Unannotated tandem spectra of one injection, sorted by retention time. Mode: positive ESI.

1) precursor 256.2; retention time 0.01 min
256.3 (Intensität 26) / 228.2 (Intensität 6) / 214.2 (Intensität 13) / 200.2 (Intensität 18) / 186.1 (Intensität 14) / 172.0 (Intensität 12) / 158.1 (Intensität 19) / 144.0 (Intensität 12) / 135.0 (Intensität 8) / 129.9 (Intensität 31) / 120.9 (Intensität 7) / 116.0 (Intensität 34) / 114.2 (Intensität 5) / 101.9 (Intensität 100) / 96.9 (Intensität 7) / 95.0 (Intensität 5) / 87.9 (Intensität 94) / 84.9 (Intensität 9)

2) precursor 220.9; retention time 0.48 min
221.1 (Intensität 9) / 206.9 (Intensität 3) / 206.1 (Intensität 25) / 205.0 (Intensität 73) / 204.0 (Intensität 22) / 203.0 (Intensität 13) / 192.9 (Intensität 15) / 191.2 (Intensität 3) / 179.0 (Intensität 4) / 175.0 (Intensität 7) / 165.0 (Intensität 2) / 163.1 (Intensität 5) / 158.8 (Intensität 2) / 151.0 (Intensität 2) / 136.9 (Intensität 3) / 121.1 (Intensität 2) / 72.9 (Intensität 100)

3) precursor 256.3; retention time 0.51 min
256.3 (Intensität 17) / 229.1 (Intensität 5) / 228.2 (Intensität 6) / 219.3 (Intensität 7) / 214.2 (Intensität 6) / 200.1 (Intensität 23) / 186.1 (Intensität 13) / 172.1 (Intensität 19) / 158.1 (Intensität 26) / 144.0 (Intensität 18) / 137.1 (Intensität 7) / 130.0 (Intensität 21) / 120.9 (Intensität 5) / 116.0 (Intensität 53) / 101.9 (Intensität 100) / 92.9 (Intensität 10) / 87.9 (Intensität 84) / 80.9 (Intensität 5)

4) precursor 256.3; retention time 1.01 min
256.3 (Intensität 25) / 239.2 (Intensität 7) / 200.2 (Intensität 30) / 186.0 (Intensität 45) / 172.1 (Intensität 38) / 158.1 (Intensität 14) / 157.4 (Intensität 9) / 149.1 (Intensität 13) / 144.0 (Intensität 30) / 135.1 (Intensität 12) / 130.0 (Intensität 21) / 116.0 (Intensität 40) / 102.0 (Intensität 96) / 96.9 (Intensität 10) / 93.0 (Intensität 7) / 87.8 (Intensität 100) / 83.0 (Intensität 7) / 80.9 (Intensität 8)

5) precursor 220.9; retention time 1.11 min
221.1 (Intensität 8) / 206.9 (Intensität 4) / 206.0 (Intensität 19) / 205.0 (Intensität 74) / 204.1 (Intensität 15) / 203.0 (Intensität 14) / 193.0 (Intensität 8) / 179.0 (Intensität 7) / 177.2 (Intensität 2) / 175.1 (Intensität 3) / 165.1 (Intensität 5) / 163.0 (Intensität 3) / 153.2 (Intensität 3) / 133.0 (Intensität 2) / 72.8 (Intensität 100)

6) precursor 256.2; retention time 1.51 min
256.3 (Intensität 27) / 239.2 (Intensität 9) / 228.0 (Intensität 7) / 214.2 (Intensität 8) / 200.2 (Intensität 23) / 186.1 (Intensität 23) / 172.2 (Intensität 14) / 158.2 (Intensität 22) / 144.1 (Intensität 18) / 129.9 (Intensität 19) / 121.0 (Intensität 9) / 115.9 (Intensität 39) / 101.9 (Intensität 84) / 99.9 (Intensität 12) / 97.0 (Intensität 10) / 93.0 (Intensität 6) / 87.9 (Intensität 100) / 83.0 (Intensität 7)

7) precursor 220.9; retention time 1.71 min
221.2 (Intensität 8) / 206.9 (Intensität 4) / 206.0 (Intensität 21) / 205.0 (Intensität 73) / 204.3 (Intensität 24) / 203.2 (Intensität 10) / 193.0 (Intensität 8) / 179.0 (Intensität 6) / 178.3 (Intensität 2) / 175.1 (Intensität 5) / 165.0 (Intensität 8) / 161.1 (Intensität 4) / 138.0 (Intensität 3) / 137.2 (Intensität 2) / 135.1 (Intensität 2) / 109.0 (Intensität 3) / 72.8 (Intensität 100)

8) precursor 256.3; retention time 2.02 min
256.2 (Intensität 22) / 238.3 (Intensität 16) / 227.3 (Intensität 10) / 214.1 (Intensität 22) / 200.1 (Intensität 19) / 186.0 (Intensität 24) / 172.1 (Intensität 25) / 158.1 (Intensität 24) / 144.1 (Intensität 20) / 135.1 (Intensität 7) / 130.1 (Intensität 23) / 122.8 (Intensität 8) / 116.0 (Intensität 39) / 110.9 (Intensität 6) / 102.0 (Intensität 95) / 96.8 (Intensität 11) / 87.8 (Intensität 100) / 84.8 (Intensität 9)

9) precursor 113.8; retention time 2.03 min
113.8 (Intensität 100) / 104.9 (Intensität 32) / 98.8 (Intensität 19) / 95.7 (Intensität 19) / 94.9 (Intensität 38) / 92.8 (Intensität 21) / 85.7 (Intensität 3) / 84.8 (Intensität 3) / 83.9 (Intensität 8) / 82.9 (Intensität 9) / 78.8 (Intensität 5) / 72.7 (Intensität 7) / 72.1 (Intensität 2) / 70.9 (Intensität 24) / 68.8 (Intensität 2) / 67.0 (Intensität 6) / 57.8 (Intensität 5) / 56.7 (Intensität 7)

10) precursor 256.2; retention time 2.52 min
256.3 (Intensität 32) / 237.9 (Intensität 10) / 214.1 (Intensität 16) / 200.2 (Intensität 29) / 186.2 (Intensität 30) / 172.2 (Intensität 26) / 158.1 (Intensität 25) / 144.1 (Intensität 19) / 130.0 (Intensität 24) / 123.0 (Intensität 8) / 120.9 (Intensität 9) / 115.9 (Intensität 53) / 101.9 (Intensität 100) / 97.1 (Intensität 8) / 92.9 (Intensität 7) / 87.9 (Intensität 97) / 85.0 (Intensität 7) / 81.0 (Intensität 8)

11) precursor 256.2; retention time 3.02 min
256.1 (Intensität 39) / 238.3 (Intensität 12) / 219.1 (Intensität 8) / 214.4 (Intensität 15) / 200.0 (Intensität 27) / 186.1 (Intensität 20) / 172.1 (Intensität 25) / 158.2 (Intensität 20) / 144.2 (Intensität 11) / 134.9 (Intensität 8) / 130.1 (Intensität 24) / 120.9 (Intensität 10) / 116.0 (Intensität 47) / 102.0 (Intensität 87) / 96.8 (Intensität 6) / 95.1 (Intensität 8) / 87.9 (Intensität 100) / 82.9 (Intensität 13)

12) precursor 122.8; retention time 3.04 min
122.9 (Intensität 100) / 108.3 (Intensität 2) / 104.8 (Intensität 8) / 94.8 (Intensität 37) / 92.8 (Intensität 4) / 81.9 (Intensität 18) / 80.9 (Intensität 26) / 79.0 (Intensität 9) / 66.9 (Intensität 7)

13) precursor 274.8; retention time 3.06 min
206.8 (Intensität 52) / 190.8 (Intensität 100) / 122.7 (Intensität 30)

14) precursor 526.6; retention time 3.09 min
442.6 (Intensität 100) / 374.7 (Intensität 3) / 358.7 (Intensität 13) / 290.8 (Intensität 17) / 274.9 (Intensität 5) / 206.7 (Intensität 2)

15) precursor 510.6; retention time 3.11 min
442.7 (Intensität 9) / 426.6 (Intensität 100) / 358.8 (Intensität 22) / 342.7 (Intensität 5) / 290.8 (Intensität 7) / 274.8 (Intensität 15)

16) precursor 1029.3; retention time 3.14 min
1029.1 (Intensität 6) / 1011.4 (Intensität 11) / 969.2 (Intensität 53) / 944.6 (Intensität 5) / 939.3 (Intensität 7) / 909.2 (Intensität 51) / 867.2 (Intensität 100) / 860.3 (Intensität 2) / 849.3 (Intensität 92) / 705.3 (Intensität 11) / 704.7 (Intensität 2) / 687.1 (Intensität 16) / 585.3 (Intensität 6) / 525.3 (Intensität 4)

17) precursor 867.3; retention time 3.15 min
849.2 (Intensität 3) / 834.9 (Intensität 3) / 807.2 (Intensität 41) / 777.3 (Intensität 12) / 747.2 (Intensität 6) / 705.3 (Intensität 100) / 687.2 (Intensität 99) / 672.2 (Intensität 4) / 671.4 (Intensität 3) / 614.9 (Intensität 6) / 543.2 (Intensität 50) / 525.2 (Intensität 23)

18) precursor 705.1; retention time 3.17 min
687.3 (Intensität 7) / 645.2 (Intensität 13) / 620.8 (Intensität 7) / 594.9 (Intensität 3) / 585.1 (Intensität 5) / 559.2 (Intensität 5) / 558.6 (Intensität 7) / 543.1 (Intensität 100) / 525.2 (Intensität 99) / 383.3 (Intensität 5) / 382.3 (Intensität 4) / 381.1 (Intensität 20) / 363.1 (Intensität 3) / 347.3 (Intensität 3)

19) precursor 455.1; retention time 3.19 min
455.0 (Intensität 14) / 445.8 (Intensität 52) / 437.2 (Intensität 33) / 411.1 (Intensität 15) / 410.5 (Intensität 5) / 408.7 (Intensität 58) / 388.0 (Intensität 23) / 373.7 (Intensität 46) / 350.9 (Intensität 5) / 334.8 (Intensität 7) / 326.9 (Intensität 5) / 311.2 (Intensität 21) / 303.0 (Intensität 5) / 293.1 (Intensität 100) / 274.9 (Intensität 15) / 265.1 (Intensität 5) / 235.0 (Intensität 5) / 215.3 (Intensität 5)

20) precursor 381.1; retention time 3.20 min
363.7 (Intensität 26) / 363.0 (Intensität 100) / 345.2 (Intensität 23) / 344.4 (Intensität 16) / 339.9 (Intensität 49) / 334.3 (Intensität 7) / 323.2 (Intensität 40) / 321.1 (Intensität 28) / 311.1 (Intensität 8) / 290.7 (Intensität 6) / 256.9 (Intensität 10) / 235.0 (Intensität 14) / 232.2 (Intensität 6) / 227.1 (Intensität 22) / 219.1 (Intensität 41) / 206.1 (Intensität 7) / 205.0 (Intensität 15) / 189.2 (Intensität 10)

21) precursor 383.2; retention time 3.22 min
365.1 (Intensität 100) / 341.8 (Intensität 43) / 337.2 (Intensität 57) / 327.2 (Intensität 11) / 325.0 (Intensität 27) / 323.2 (Intensität 13) / 309.0 (Intensität 26) / 300.2 (Intensität 9) / 299.2 (Intensität 16) / 287.4 (Intensität 65) / 266.4 (Intensität 5) / 238.8 (Intensität 8) / 236.3 (Intensität 35) / 222.9 (Intensität 88) / 189.1 (Intensität 55) / 180.9 (Intensität 5) / 157.1 (Intensität 7) / 130.5 (Intensität 7)

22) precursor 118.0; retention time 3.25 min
118.0 (Intensität 100) / 109.0 (Intensität 2) / 101.0 (Intensität 1) / 99.8 (Intensität 18) / 97.0 (Intensität 1) / 89.6 (Intensität 2) / 85.8 (Intensität 1) / 71.9 (Intensität 15) / 59.0 (Intensität 13) / 57.8 (Intensität 1) / 56.6 (Intensität 2)

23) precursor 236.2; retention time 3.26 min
236.0 (Intensität 49) / 218.1 (Intensität 68) / 204.9 (Intensität 7) / 200.0 (Intensität 15) / 190.0 (Intensität 15) / 182.9 (Intensität 11) / 180.1 (Intensität 22) / 170.9 (Intensität 9) / 162.0 (Intensität 29) / 158.9 (Intensität 35) / 144.0 (Intensität 100) / 130.9 (Intensität 90) / 130.2 (Intensität 13) / 129.0 (Intensität 7) / 102.9 (Intensität 10) / 86.9 (Intensität 46) / 84.8 (Intensität 19) / 74.8 (Intensität 44)

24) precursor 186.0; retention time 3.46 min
186.0 (Intensität 14) / 169.1 (Intensität 3) / 167.9 (Intensität 21) / 158.0 (Intensität 45) / 149.9 (Intensität 3) / 144.9 (Intensität 7) / 143.9 (Intensität 3) / 141.9 (Intensität 100) / 140.0 (Intensität 5) / 139.0 (Intensität 3) / 137.9 (Intensität 4) / 130.0 (Intensität 8) / 125.9 (Intensität 6) / 124.0 (Intensität 19) / 104.0 (Intensität 9) / 100.0 (Intensität 8) / 96.0 (Intensität 6)

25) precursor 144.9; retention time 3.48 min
144.8 (Intensität 10) / 126.8 (Intensität 25) / 116.9 (Intensität 4) / 103.7 (Intensität 100) / 98.9 (Intensität 4) / 96.8 (Intensität 2) / 84.8 (Intensität 5)

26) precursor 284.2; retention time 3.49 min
284.4 (Intensität 21) / 266.0 (Intensität 100) / 256.1 (Intensität 12) / 243.1 (Intensität 13) / 242.1 (Intensität 12) / 228.2 (Intensität 44) / 214.1 (Intensität 24) / 200.2 (Intensität 20) / 186.0 (Intensität 28) / 172.1 (Intensität 16) / 156.0 (Intensität 13) / 130.0 (Intensität 32) / 116.0 (Intensität 36) / 102.0 (Intensität 54) / 100.0 (Intensität 14) / 97.0 (Intensität 12) / 95.0 (Intensität 12) / 87.9 (Intensität 56)

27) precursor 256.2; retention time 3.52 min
256.2 (Intensität 36) / 238.2 (Intensität 39) / 214.9 (Intensität 10) / 214.0 (Intensität 22) / 200.1 (Intensität 19) / 186.2 (Intensität 18) / 172.1 (Intensität 17) / 158.0 (Intensität 30) / 144.0 (Intensität 16) / 134.9 (Intensität 13) / 130.0 (Intensität 30) / 115.9 (Intensität 59) / 101.9 (Intensität 94) / 99.9 (Intensität 17) / 96.9 (Intensität 9) / 87.9 (Intensität 100) / 85.0 (Intensität 9) / 82.8 (Intensität 10)

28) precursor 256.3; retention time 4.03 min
256.3 (Intensität 16) / 237.9 (Intensität 7) / 214.2 (Intensität 16) / 200.2 (Intensität 28) / 186.0 (Intensität 11) / 172.1 (Intensität 19) / 158.2 (Intensität 19) / 144.2 (Intensität 17) / 138.9 (Intensität 5) / 130.0 (Intensität 7) / 121.0 (Intensität 8) / 116.0 (Intensität 53) / 101.9 (Intensität 77) / 100.0 (Intensität 6) / 97.0 (Intensität 7) / 93.0 (Intensität 7) / 87.9 (Intensität 100) / 74.0 (Intensität 6)

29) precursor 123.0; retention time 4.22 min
123.0 (Intensität 100) / 104.7 (Intensität 5) / 94.9 (Intensität 33) / 80.9 (Intensität 49) / 66.9 (Intensität 8)

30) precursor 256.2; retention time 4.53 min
256.1 (Intensität 26) / 238.1 (Intensität 13) / 214.0 (Intensität 9) / 200.3 (Intensität 14) / 186.1 (Intensität 16) / 172.1 (Intensität 15) / 158.0 (Intensität 25) / 153.1 (Intensität 5) / 144.0 (Intensität 16) / 130.0 (Intensität 31) / 116.0 (Intensität 46) / 106.9 (Intensität 6) / 102.0 (Intensität 100) / 96.9 (Intensität 10) / 95.0 (Intensität 8) / 87.9 (Intensität 83) / 82.9 (Intensität 9) / 81.0 (Intensität 6)

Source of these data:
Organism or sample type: Hypericum perforatum
MS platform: LTQ
Preparation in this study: Botanical extracts fractionated by chromatography, selected by DPPH antioxidant assay; LC-MS/MS on an LTQ instrument.
Method: LTQ LC-MS/MS
Material: aerial parts
Project: Incorporating LC-MS/MS Analysis and the Dereplication of Natural Product Samples into an Upper-Division Undergraduate Laboratory Course
Accession: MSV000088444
